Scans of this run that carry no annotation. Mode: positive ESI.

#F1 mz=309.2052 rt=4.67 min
x = 101.062 | rel = 0.086; x = 109.060 | rel = 0.087; x = 145.100 | rel = 0.083; x = 165.086 | rel = 0.124; x = 189.119 | rel = 0.080; x = 193.126 | rel = 0.116; x = 239.178 | rel = 0.139; x = 247.164 | rel = 0.130; x = 262.189 | rel = 0.091; x = 275.173 | rel = 0.081; x = 275.201 | rel = 0.082; x = 290.197 | rel = 0.090; x = 291.192 | rel = 0.123; x = 292.201 | rel = 0.084; x = 293.210 | rel = 0.111; x = 307.149 | rel = 0.084; x = 307.185 | rel = 0.120; x = 309.203 | rel = 1.000

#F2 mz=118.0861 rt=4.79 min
x = 91.008 | rel = 0.015; x = 118.085 | rel = 1.000

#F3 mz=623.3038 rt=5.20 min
x = 171.100 | rel = 0.035; x = 209.078 | rel = 0.071; x = 227.127 | rel = 0.038; x = 228.130 | rel = 0.031; x = 261.105 | rel = 0.046; x = 415.225 | rel = 0.043; x = 435.198 | rel = 0.066; x = 436.196 | rel = 0.034; x = 437.211 | rel = 0.034; x = 438.215 | rel = 0.045; x = 585.318 | rel = 0.045; x = 603.357 | rel = 0.026; x = 620.345 | rel = 0.035; x = 620.415 | rel = 0.045; x = 621.292 | rel = 0.066; x = 621.350 | rel = 0.047; x = 621.410 | rel = 0.089; x = 623.303 | rel = 1.000

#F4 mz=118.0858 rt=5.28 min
x = 105.033 | rel = 0.195; x = 118.086 | rel = 1.000

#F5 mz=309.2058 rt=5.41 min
x = 95.086 | rel = 0.411; x = 117.091 | rel = 0.411; x = 143.089 | rel = 0.349; x = 149.134 | rel = 0.417; x = 155.138 | rel = 0.375; x = 164.108 | rel = 0.365; x = 175.111 | rel = 0.604; x = 179.106 | rel = 0.526; x = 193.122 | rel = 0.818; x = 209.154 | rel = 0.578; x = 273.178 | rel = 0.406; x = 274.185 | rel = 0.604; x = 275.201 | rel = 0.604; x = 290.185 | rel = 0.359; x = 291.196 | rel = 1.000; x = 293.212 | rel = 0.521; x = 307.165 | rel = 0.422; x = 307.202 | rel = 0.406

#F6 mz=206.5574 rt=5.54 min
x = 93.058 | rel = 0.260; x = 94.064 | rel = 0.273; x = 105.033 | rel = 1.000; x = 123.053 | rel = 0.273; x = 134.095 | rel = 0.330; x = 150.124 | rel = 0.216; x = 157.108 | rel = 0.189; x = 164.986 | rel = 0.189; x = 165.113 | rel = 0.383; x = 166.116 | rel = 0.163; x = 169.112 | rel = 0.308; x = 171.100 | rel = 0.234; x = 179.000 | rel = 0.198; x = 189.159 | rel = 0.242; x = 195.057 | rel = 0.238; x = 197.010 | rel = 0.956; x = 203.064 | rel = 0.167; x = 204.053 | rel = 0.203

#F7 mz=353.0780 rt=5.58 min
x = 105.070 | rel = 0.400; x = 149.843 | rel = 0.366; x = 155.116 | rel = 0.377; x = 163.081 | rel = 0.337; x = 164.072 | rel = 0.377; x = 167.106 | rel = 0.343; x = 186.063 | rel = 0.349; x = 225.162 | rel = 0.349; x = 243.222 | rel = 0.446; x = 249.145 | rel = 0.394; x = 263.077 | rel = 0.366; x = 274.186 | rel = 0.366; x = 285.065 | rel = 0.349; x = 291.240 | rel = 0.714; x = 293.207 | rel = 0.577; x = 317.219 | rel = 0.349; x = 351.215 | rel = 0.680; x = 353.078 | rel = 1.000

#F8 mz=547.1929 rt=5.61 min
x = 97.101 | rel = 0.029; x = 171.097 | rel = 0.048; x = 199.145 | rel = 0.030; x = 233.079 | rel = 0.153; x = 234.083 | rel = 0.050; x = 267.157 | rel = 0.029; x = 267.198 | rel = 0.044; x = 292.082 | rel = 0.034; x = 293.218 | rel = 0.035; x = 337.105 | rel = 1.000; x = 338.109 | rel = 0.177; x = 339.113 | rel = 0.036; x = 359.258 | rel = 0.037; x = 384.278 | rel = 0.040; x = 400.671 | rel = 0.029; x = 545.296 | rel = 0.053; x = 545.348 | rel = 0.057; x = 545.386 | rel = 0.035

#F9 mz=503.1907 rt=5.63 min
x = 99.048 | rel = 0.048; x = 105.032 | rel = 0.081; x = 123.081 | rel = 0.051; x = 149.060 | rel = 1.000; x = 150.062 | rel = 0.109; x = 151.065 | rel = 0.041; x = 158.106 | rel = 0.043; x = 191.113 | rel = 0.041; x = 193.085 | rel = 0.140; x = 211.145 | rel = 0.048; x = 233.080 | rel = 0.038; x = 261.107 | rel = 0.048; x = 293.104 | rel = 0.085; x = 298.276 | rel = 0.038; x = 337.126 | rel = 0.117; x = 467.301 | rel = 0.039; x = 485.320 | rel = 0.036; x = 501.282 | rel = 0.067

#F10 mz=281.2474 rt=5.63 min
x = 84.077 | rel = 0.440; x = 95.086 | rel = 0.452; x = 111.111 | rel = 0.398; x = 120.091 | rel = 0.458; x = 128.113 | rel = 0.392; x = 140.108 | rel = 0.410; x = 165.167 | rel = 0.422; x = 167.106 | rel = 0.464; x = 175.154 | rel = 0.428; x = 179.141 | rel = 0.626; x = 221.207 | rel = 0.416; x = 245.229 | rel = 1.000; x = 247.166 | rel = 0.440; x = 247.244 | rel = 0.663; x = 249.192 | rel = 0.464; x = 262.184 | rel = 0.464; x = 263.237 | rel = 0.668; x = 281.245 | rel = 0.897

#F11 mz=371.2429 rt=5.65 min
x = 93.072 | rel = 0.242; x = 123.077 | rel = 0.206; x = 149.060 | rel = 0.690; x = 153.092 | rel = 0.203; x = 189.112 | rel = 0.442; x = 227.127 | rel = 0.342; x = 228.158 | rel = 0.203; x = 236.123 | rel = 0.226; x = 238.125 | rel = 0.206; x = 241.156 | rel = 0.226; x = 279.229 | rel = 0.235; x = 319.249 | rel = 0.210; x = 326.109 | rel = 0.229; x = 334.868 | rel = 0.226; x = 355.246 | rel = 0.223; x = 369.240 | rel = 0.213; x = 369.265 | rel = 0.284; x = 371.241 | rel = 1.000

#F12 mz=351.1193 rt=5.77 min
x = 105.074 | rel = 0.075; x = 187.078 | rel = 0.059; x = 220.164 | rel = 0.068; x = 231.059 | rel = 0.065; x = 246.220 | rel = 0.050; x = 251.126 | rel = 0.086; x = 265.242 | rel = 0.060; x = 277.177 | rel = 0.052; x = 289.124 | rel = 0.056; x = 299.198 | rel = 0.055; x = 307.145 | rel = 0.079; x = 312.147 | rel = 0.051; x = 323.962 | rel = 0.059; x = 331.260 | rel = 0.052; x = 332.184 | rel = 0.054; x = 335.279 | rel = 0.070; x = 341.701 | rel = 0.054; x = 351.120 | rel = 1.000

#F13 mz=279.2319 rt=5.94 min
x = 84.086 | rel = 0.169; x = 93.069 | rel = 0.169; x = 109.101 | rel = 0.254; x = 111.121 | rel = 0.175; x = 121.071 | rel = 0.188; x = 123.114 | rel = 0.241; x = 137.060 | rel = 0.177; x = 137.133 | rel = 0.333; x = 167.050 | rel = 0.217; x = 185.156 | rel = 0.212; x = 195.132 | rel = 0.169; x = 209.155 | rel = 0.235; x = 224.081 | rel = 0.238; x = 244.216 | rel = 0.177; x = 251.070 | rel = 0.407; x = 261.235 | rel = 0.177; x = 263.239 | rel = 0.172; x = 279.230 | rel = 1.000

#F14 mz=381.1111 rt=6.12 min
x = 83.049 | rel = 0.134; x = 117.072 | rel = 0.128; x = 143.106 | rel = 0.125; x = 158.149 | rel = 0.126; x = 184.075 | rel = 0.142; x = 236.163 | rel = 0.119; x = 253.007 | rel = 0.115; x = 279.187 | rel = 0.125; x = 283.186 | rel = 0.115; x = 290.150 | rel = 0.128; x = 307.271 | rel = 0.132; x = 319.259 | rel = 0.126; x = 334.247 | rel = 0.136; x = 351.188 | rel = 0.117; x = 361.273 | rel = 0.121; x = 379.148 | rel = 0.121; x = 379.275 | rel = 0.176; x = 381.110 | rel = 1.000

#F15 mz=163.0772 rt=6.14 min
x = 105.034 | rel = 0.863; x = 106.037 | rel = 0.069; x = 163.077 | rel = 1.000

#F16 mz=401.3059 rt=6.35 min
x = 113.049 | rel = 0.178; x = 123.035 | rel = 0.305; x = 124.038 | rel = 0.097; x = 141.049 | rel = 0.572; x = 159.065 | rel = 0.602; x = 169.050 | rel = 0.617; x = 170.054 | rel = 0.183; x = 187.065 | rel = 1.000; x = 188.067 | rel = 0.203; x = 197.055 | rel = 0.110; x = 215.066 | rel = 0.586; x = 225.124 | rel = 0.106; x = 243.140 | rel = 0.424; x = 271.143 | rel = 0.820; x = 272.149 | rel = 0.146; x = 299.216 | rel = 0.192; x = 300.218 | rel = 0.147; x = 399.351 | rel = 0.117

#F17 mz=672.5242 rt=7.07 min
x = 89.058 | rel = 0.064; x = 95.082 | rel = 0.071; x = 97.100 | rel = 0.060; x = 113.135 | rel = 0.062; x = 133.085 | rel = 0.333; x = 177.112 | rel = 0.069; x = 221.135 | rel = 0.052; x = 315.119 | rel = 0.051; x = 329.305 | rel = 0.054; x = 355.281 | rel = 0.068; x = 483.366 | rel = 0.224; x = 484.369 | rel = 0.115; x = 607.403 | rel = 0.048; x = 655.495 | rel = 0.242; x = 656.496 | rel = 0.095; x = 669.339 | rel = 0.052; x = 670.341 | rel = 0.053; x = 672.522 | rel = 1.000

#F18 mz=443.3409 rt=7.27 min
x = 99.046 | rel = 0.048; x = 107.085 | rel = 0.098; x = 157.101 | rel = 0.057; x = 175.096 | rel = 0.044; x = 177.165 | rel = 0.061; x = 185.144 | rel = 0.065; x = 187.148 | rel = 0.049; x = 195.116 | rel = 0.044; x = 197.131 | rel = 0.049; x = 233.075 | rel = 0.071; x = 245.153 | rel = 0.051; x = 315.099 | rel = 0.044; x = 409.352 | rel = 0.049; x = 410.661 | rel = 0.047; x = 425.338 | rel = 0.072; x = 427.354 | rel = 0.062; x = 441.326 | rel = 0.100; x = 443.339 | rel = 1.000

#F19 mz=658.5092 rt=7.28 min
x = 89.058 | rel = 0.205; x = 95.088 | rel = 0.103; x = 99.084 | rel = 0.219; x = 117.094 | rel = 0.103; x = 133.085 | rel = 0.262; x = 133.171 | rel = 0.092; x = 134.844 | rel = 0.095; x = 147.122 | rel = 0.089; x = 175.130 | rel = 0.157; x = 209.119 | rel = 0.121; x = 298.165 | rel = 0.093; x = 447.283 | rel = 0.089; x = 449.303 | rel = 0.226; x = 621.437 | rel = 0.094; x = 641.483 | rel = 0.322; x = 642.480 | rel = 0.149; x = 656.443 | rel = 0.093; x = 658.510 | rel = 1.000

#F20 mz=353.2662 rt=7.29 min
x = 86.093 | rel = 0.069; x = 93.037 | rel = 0.065; x = 97.070 | rel = 0.082; x = 99.070 | rel = 0.079; x = 103.070 | rel = 0.075; x = 133.097 | rel = 0.060; x = 139.108 | rel = 0.071; x = 179.141 | rel = 0.067; x = 179.178 | rel = 0.073; x = 235.241 | rel = 0.088; x = 307.295 | rel = 0.077; x = 325.973 | rel = 0.061; x = 332.307 | rel = 0.066; x = 333.276 | rel = 0.066; x = 335.309 | rel = 0.066; x = 347.298 | rel = 0.067; x = 351.211 | rel = 0.070; x = 353.266 | rel = 1.000

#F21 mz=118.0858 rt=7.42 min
x = 117.093 | rel = 0.230; x = 118.086 | rel = 1.000

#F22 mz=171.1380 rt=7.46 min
x = 97.097 | rel = 0.181; x = 101.020 | rel = 0.329; x = 110.034 | rel = 0.315; x = 113.032 | rel = 0.295; x = 130.063 | rel = 0.269; x = 159.068 | rel = 0.423; x = 171.140 | rel = 1.000

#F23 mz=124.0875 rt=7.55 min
x = 107.060 | rel = 0.171; x = 124.087 | rel = 1.000

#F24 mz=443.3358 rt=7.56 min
x = 111.041 | rel = 0.233; x = 123.083 | rel = 0.109; x = 145.104 | rel = 0.118; x = 171.113 | rel = 0.103; x = 173.107 | rel = 0.163; x = 177.106 | rel = 0.109; x = 183.111 | rel = 0.120; x = 187.144 | rel = 0.106; x = 223.085 | rel = 0.112; x = 227.180 | rel = 0.107; x = 231.210 | rel = 0.145; x = 348.871 | rel = 0.103; x = 397.348 | rel = 0.147; x = 423.326 | rel = 0.245; x = 424.328 | rel = 0.145; x = 425.330 | rel = 0.195; x = 441.341 | rel = 0.183; x = 443.334 | rel = 1.000

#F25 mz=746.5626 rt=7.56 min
x = 87.045 | rel = 0.209; x = 89.062 | rel = 0.274; x = 133.087 | rel = 0.259; x = 181.123 | rel = 0.237; x = 225.118 | rel = 0.212; x = 277.204 | rel = 0.237; x = 323.262 | rel = 0.240; x = 339.241 | rel = 0.228; x = 381.264 | rel = 0.225; x = 398.252 | rel = 0.261; x = 435.355 | rel = 0.209; x = 551.424 | rel = 0.219; x = 695.477 | rel = 0.261; x = 709.480 | rel = 0.228; x = 729.536 | rel = 0.317; x = 743.511 | rel = 0.298; x = 745.013 | rel = 0.215; x = 746.563 | rel = 1.000

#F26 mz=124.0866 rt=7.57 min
x = 75.924 | rel = 0.082; x = 124.088 | rel = 1.000

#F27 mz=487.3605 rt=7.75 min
x = 111.082 | rel = 0.139; x = 125.134 | rel = 0.095; x = 139.071 | rel = 0.157; x = 157.083 | rel = 0.103; x = 213.112 | rel = 0.500; x = 214.113 | rel = 0.088; x = 231.123 | rel = 0.312; x = 239.236 | rel = 0.108; x = 313.273 | rel = 0.268; x = 411.325 | rel = 0.084; x = 425.337 | rel = 0.119; x = 453.336 | rel = 0.168; x = 469.352 | rel = 1.000; x = 470.351 | rel = 0.149; x = 471.347 | rel = 0.167; x = 472.342 | rel = 0.084; x = 485.363 | rel = 0.144; x = 487.359 | rel = 0.652

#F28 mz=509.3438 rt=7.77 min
x = 87.047 | rel = 0.089; x = 109.099 | rel = 0.091; x = 124.080 | rel = 0.095; x = 133.085 | rel = 0.105; x = 149.061 | rel = 0.107; x = 150.097 | rel = 0.084; x = 163.147 | rel = 0.083; x = 165.139 | rel = 0.087; x = 224.134 | rel = 0.084; x = 235.955 | rel = 0.089; x = 254.146 | rel = 0.089; x = 324.334 | rel = 0.084; x = 365.224 | rel = 0.112; x = 488.822 | rel = 0.087; x = 493.406 | rel = 0.161; x = 494.416 | rel = 0.120; x = 507.352 | rel = 0.109; x = 509.346 | rel = 1.000

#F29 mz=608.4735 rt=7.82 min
x = 93.071 | rel = 0.038; x = 133.088 | rel = 0.046; x = 151.111 | rel = 0.037; x = 207.261 | rel = 0.038; x = 247.248 | rel = 0.042; x = 277.214 | rel = 0.052; x = 308.991 | rel = 0.042; x = 309.280 | rel = 1.000; x = 310.282 | rel = 0.187; x = 311.279 | rel = 0.049; x = 327.228 | rel = 0.044; x = 331.227 | rel = 0.037; x = 591.448 | rel = 0.178; x = 592.450 | rel = 0.049; x = 605.416 | rel = 0.105; x = 606.416 | rel = 0.061; x = 606.506 | rel = 0.039; x = 608.475 | rel = 0.372

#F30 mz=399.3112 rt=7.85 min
x = 95.085 | rel = 0.125; x = 97.066 | rel = 0.091; x = 98.069 | rel = 0.087; x = 113.061 | rel = 0.103; x = 113.096 | rel = 0.090; x = 115.078 | rel = 0.085; x = 123.112 | rel = 0.082; x = 125.058 | rel = 0.215; x = 126.065 | rel = 0.094; x = 133.105 | rel = 0.091; x = 141.165 | rel = 0.087; x = 189.129 | rel = 0.085; x = 205.194 | rel = 0.086; x = 239.233 | rel = 0.168; x = 249.039 | rel = 0.085; x = 276.215 | rel = 0.091; x = 381.347 | rel = 0.135; x = 399.307 | rel = 1.000

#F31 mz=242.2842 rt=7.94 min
x = 104.122 | rel = 0.061; x = 105.035 | rel = 0.149; x = 105.068 | rel = 0.124; x = 109.062 | rel = 0.119; x = 113.129 | rel = 0.111; x = 141.165 | rel = 0.139; x = 149.093 | rel = 0.144; x = 149.168 | rel = 0.094; x = 160.074 | rel = 0.066; x = 164.075 | rel = 0.086; x = 173.132 | rel = 0.210; x = 176.142 | rel = 0.078; x = 209.148 | rel = 0.114; x = 242.287 | rel = 1.000

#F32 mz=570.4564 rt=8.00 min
x = 95.087 | rel = 0.219; x = 98.104 | rel = 0.239; x = 133.090 | rel = 0.352; x = 163.113 | rel = 0.261; x = 177.110 | rel = 0.365; x = 189.131 | rel = 0.226; x = 293.221 | rel = 0.226; x = 343.213 | rel = 0.223; x = 345.142 | rel = 0.235; x = 355.342 | rel = 0.239; x = 370.366 | rel = 0.239; x = 381.108 | rel = 0.245; x = 429.250 | rel = 0.229; x = 537.402 | rel = 0.235; x = 553.439 | rel = 0.361; x = 554.432 | rel = 0.419; x = 567.384 | rel = 0.226; x = 570.454 | rel = 1.000

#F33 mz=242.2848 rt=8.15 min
x = 108.992 | rel = 0.029; x = 132.095 | rel = 0.113; x = 139.075 | rel = 0.120; x = 139.113 | rel = 0.101; x = 171.116 | rel = 0.116; x = 197.198 | rel = 0.078; x = 199.123 | rel = 0.172; x = 224.102 | rel = 0.132; x = 225.148 | rel = 0.145; x = 226.133 | rel = 0.107; x = 227.130 | rel = 0.109; x = 242.286 | rel = 1.000

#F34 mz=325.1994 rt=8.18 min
x = 95.049 | rel = 0.142; x = 95.084 | rel = 0.128; x = 111.035 | rel = 0.187; x = 119.085 | rel = 0.179; x = 125.094 | rel = 0.150; x = 127.081 | rel = 0.155; x = 131.069 | rel = 0.147; x = 153.162 | rel = 0.177; x = 195.166 | rel = 0.150; x = 209.249 | rel = 0.157; x = 219.045 | rel = 0.147; x = 253.099 | rel = 0.157; x = 256.274 | rel = 0.130; x = 279.226 | rel = 0.165; x = 292.151 | rel = 0.138; x = 301.669 | rel = 0.140; x = 309.281 | rel = 0.165; x = 325.199 | rel = 1.000

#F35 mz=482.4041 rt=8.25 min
x = 99.048 | rel = 0.465; x = 111.083 | rel = 0.290; x = 113.135 | rel = 0.338; x = 133.086 | rel = 0.504; x = 150.065 | rel = 0.294; x = 166.106 | rel = 0.320; x = 177.121 | rel = 0.294; x = 190.097 | rel = 0.307; x = 251.126 | rel = 0.338; x = 283.174 | rel = 0.548; x = 337.105 | rel = 0.645; x = 400.376 | rel = 0.294; x = 444.366 | rel = 0.355; x = 465.377 | rel = 1.000; x = 465.430 | rel = 0.307; x = 466.387 | rel = 0.430; x = 480.358 | rel = 0.386; x = 482.404 | rel = 0.518

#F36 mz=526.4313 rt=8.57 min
x = 89.057 | rel = 0.214; x = 127.121 | rel = 0.193; x = 167.106 | rel = 0.187; x = 177.133 | rel = 0.184; x = 209.114 | rel = 0.175; x = 223.133 | rel = 0.187; x = 227.128 | rel = 0.181; x = 234.112 | rel = 0.208; x = 327.210 | rel = 0.436; x = 377.817 | rel = 0.214; x = 388.314 | rel = 0.196; x = 452.793 | rel = 0.208; x = 509.406 | rel = 1.000; x = 510.399 | rel = 0.491; x = 511.407 | rel = 0.216; x = 522.894 | rel = 0.184; x = 524.755 | rel = 0.199; x = 526.432 | rel = 0.947

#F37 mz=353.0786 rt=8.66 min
x = 80.957 | rel = 0.826; x = 101.024 | rel = 0.746; x = 173.152 | rel = 0.653; x = 176.071 | rel = 0.520; x = 184.073 | rel = 0.587; x = 195.118 | rel = 0.933; x = 211.156 | rel = 0.773; x = 229.144 | rel = 0.613; x = 247.129 | rel = 0.813; x = 265.003 | rel = 0.600; x = 265.158 | rel = 0.653; x = 272.147 | rel = 0.693; x = 297.218 | rel = 0.520; x = 299.267 | rel = 0.573; x = 307.309 | rel = 0.520; x = 333.204 | rel = 0.733; x = 351.174 | rel = 0.640; x = 351.213 | rel = 1.000

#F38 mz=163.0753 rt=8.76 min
x = 105.033 | rel = 0.574; x = 135.125 | rel = 0.175; x = 148.087 | rel = 0.188; x = 163.077 | rel = 1.000

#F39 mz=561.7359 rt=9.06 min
x = 117.093 | rel = 0.982; x = 118.095 | rel = 0.468; x = 157.120 | rel = 0.809; x = 166.131 | rel = 0.627; x = 175.132 | rel = 0.850; x = 182.203 | rel = 0.382; x = 233.172 | rel = 0.554; x = 234.178 | rel = 0.418; x = 244.167 | rel = 0.495; x = 273.184 | rel = 0.672; x = 278.204 | rel = 0.427; x = 387.238 | rel = 0.395; x = 389.245 | rel = 0.400; x = 405.283 | rel = 0.395; x = 447.292 | rel = 1.000; x = 505.336 | rel = 0.709; x = 559.414 | rel = 0.459; x = 559.522 | rel = 0.504

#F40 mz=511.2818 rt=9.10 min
x = 95.051 | rel = 0.090; x = 117.091 | rel = 0.100; x = 121.100 | rel = 0.097; x = 122.080 | rel = 0.096; x = 142.938 | rel = 1.000; x = 144.938 | rel = 0.125; x = 160.948 | rel = 0.116; x = 177.059 | rel = 0.094; x = 185.118 | rel = 0.107; x = 195.108 | rel = 0.094; x = 209.111 | rel = 0.091; x = 211.128 | rel = 0.108; x = 225.073 | rel = 0.104; x = 243.148 | rel = 0.097; x = 294.285 | rel = 0.100; x = 364.021 | rel = 0.143; x = 370.359 | rel = 0.099; x = 511.284 | rel = 0.225

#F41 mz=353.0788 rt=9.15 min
x = 113.131 | rel = 0.248; x = 133.086 | rel = 0.301; x = 152.096 | rel = 0.252; x = 176.066 | rel = 0.315; x = 185.129 | rel = 0.311; x = 216.919 | rel = 0.301; x = 217.093 | rel = 0.243; x = 226.950 | rel = 0.408; x = 230.138 | rel = 0.311; x = 245.940 | rel = 0.277; x = 272.265 | rel = 0.248; x = 283.173 | rel = 0.330; x = 284.030 | rel = 0.248; x = 312.857 | rel = 0.335; x = 334.352 | rel = 0.277; x = 336.249 | rel = 0.408; x = 351.211 | rel = 1.000; x = 353.081 | rel = 0.340

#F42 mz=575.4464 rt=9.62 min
x = 165.156 | rel = 0.089; x = 179.207 | rel = 0.083; x = 207.143 | rel = 0.103; x = 261.212 | rel = 0.492; x = 262.206 | rel = 0.141; x = 263.196 | rel = 0.094; x = 287.059 | rel = 0.128; x = 302.334 | rel = 0.097; x = 320.307 | rel = 0.085; x = 337.234 | rel = 1.000; x = 337.283 | rel = 0.098; x = 338.237 | rel = 0.120; x = 338.291 | rel = 0.104; x = 339.239 | rel = 0.141; x = 365.274 | rel = 0.464; x = 367.277 | rel = 0.120; x = 572.687 | rel = 0.092; x = 573.674 | rel = 0.147

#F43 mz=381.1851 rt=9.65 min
x = 80.966 | rel = 0.736; x = 124.137 | rel = 0.545; x = 158.995 | rel = 0.718; x = 163.110 | rel = 0.446; x = 166.130 | rel = 0.436; x = 172.115 | rel = 0.482; x = 176.091 | rel = 0.418; x = 178.123 | rel = 0.491; x = 223.164 | rel = 0.664; x = 232.938 | rel = 0.536; x = 293.186 | rel = 0.473; x = 315.253 | rel = 0.600; x = 337.254 | rel = 0.436; x = 338.168 | rel = 0.446; x = 362.401 | rel = 0.509; x = 363.390 | rel = 0.555; x = 379.270 | rel = 1.000; x = 381.184 | rel = 0.982

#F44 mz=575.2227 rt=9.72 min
x = 90.975 | rel = 0.083; x = 227.198 | rel = 0.207; x = 233.042 | rel = 0.090; x = 261.110 | rel = 0.400; x = 262.110 | rel = 0.141; x = 262.146 | rel = 0.082; x = 263.111 | rel = 0.088; x = 318.110 | rel = 0.094; x = 319.226 | rel = 0.082; x = 320.233 | rel = 0.087; x = 331.193 | rel = 0.094; x = 337.104 | rel = 1.000; x = 338.110 | rel = 0.233; x = 358.244 | rel = 0.092; x = 365.135 | rel = 0.654; x = 366.131 | rel = 0.166; x = 367.137 | rel = 0.097; x = 572.442 | rel = 0.082

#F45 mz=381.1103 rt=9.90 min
x = 86.092 | rel = 0.534; x = 107.966 | rel = 0.408; x = 108.962 | rel = 0.592; x = 149.012 | rel = 0.447; x = 153.046 | rel = 0.388; x = 159.918 | rel = 0.515; x = 178.012 | rel = 0.408; x = 203.129 | rel = 0.670; x = 205.105 | rel = 0.544; x = 213.044 | rel = 0.437; x = 240.101 | rel = 0.524; x = 242.748 | rel = 0.553; x = 313.173 | rel = 0.815; x = 363.265 | rel = 0.485; x = 363.353 | rel = 0.524; x = 365.334 | rel = 0.631; x = 379.205 | rel = 0.845; x = 381.107 | rel = 1.000

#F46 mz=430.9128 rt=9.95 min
x = 90.977 | rel = 0.382; x = 106.951 | rel = 0.097; x = 116.087 | rel = 0.095; x = 158.965 | rel = 0.380; x = 159.966 | rel = 0.089; x = 160.966 | rel = 0.099; x = 213.119 | rel = 0.116; x = 217.823 | rel = 0.101; x = 219.125 | rel = 0.109; x = 226.951 | rel = 1.000; x = 227.961 | rel = 0.101; x = 228.951 | rel = 0.123; x = 229.981 | rel = 0.123; x = 243.865 | rel = 0.099; x = 320.861 | rel = 0.106; x = 333.139 | rel = 0.143; x = 373.210 | rel = 0.097; x = 429.271 | rel = 0.094

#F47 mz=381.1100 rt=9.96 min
x = 90.976 | rel = 0.209; x = 106.965 | rel = 0.219; x = 113.133 | rel = 0.228; x = 151.097 | rel = 0.233; x = 214.035 | rel = 0.265; x = 229.048 | rel = 0.200; x = 240.934 | rel = 0.270; x = 267.136 | rel = 0.237; x = 279.090 | rel = 0.214; x = 297.156 | rel = 0.270; x = 304.843 | rel = 0.223; x = 316.906 | rel = 0.219; x = 326.802 | rel = 0.223; x = 353.169 | rel = 0.223; x = 358.907 | rel = 0.233; x = 363.380 | rel = 0.326; x = 379.196 | rel = 0.242; x = 381.113 | rel = 1.000

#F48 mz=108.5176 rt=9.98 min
x = 77.940 | rel = 0.299; x = 86.008 | rel = 0.247; x = 86.028 | rel = 0.287; x = 87.002 | rel = 1.000; x = 89.977 | rel = 0.151; x = 90.951 | rel = 0.235; x = 95.007 | rel = 0.199; x = 96.011 | rel = 0.366; x = 97.027 | rel = 0.219; x = 98.013 | rel = 0.223; x = 98.136 | rel = 0.076; x = 99.013 | rel = 0.227; x = 99.127 | rel = 0.084; x = 100.016 | rel = 0.147

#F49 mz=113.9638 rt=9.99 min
x = 88.938 | rel = 0.185; x = 90.945 | rel = 0.128; x = 111.014 | rel = 0.251; x = 113.964 | rel = 1.000

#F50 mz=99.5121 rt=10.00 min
x = 78.001 | rel = 0.281; x = 79.017 | rel = 0.493; x = 80.001 | rel = 0.229; x = 80.936 | rel = 0.137; x = 87.003 | rel = 1.000; x = 88.003 | rel = 0.226; x = 88.022 | rel = 0.753; x = 96.009 | rel = 0.366; x = 97.011 | rel = 0.438; x = 98.005 | rel = 0.449

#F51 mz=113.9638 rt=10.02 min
x = 75.009 | rel = 0.177; x = 90.945 | rel = 0.165; x = 95.003 | rel = 0.189; x = 103.956 | rel = 0.130; x = 113.963 | rel = 1.000

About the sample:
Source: Homo sapiens
Instrument: maXis
Preparation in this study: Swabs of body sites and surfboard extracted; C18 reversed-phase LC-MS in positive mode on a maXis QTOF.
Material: skin swab: Mouth
Method: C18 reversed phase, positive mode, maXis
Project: Surferbiome Ireland
Accession: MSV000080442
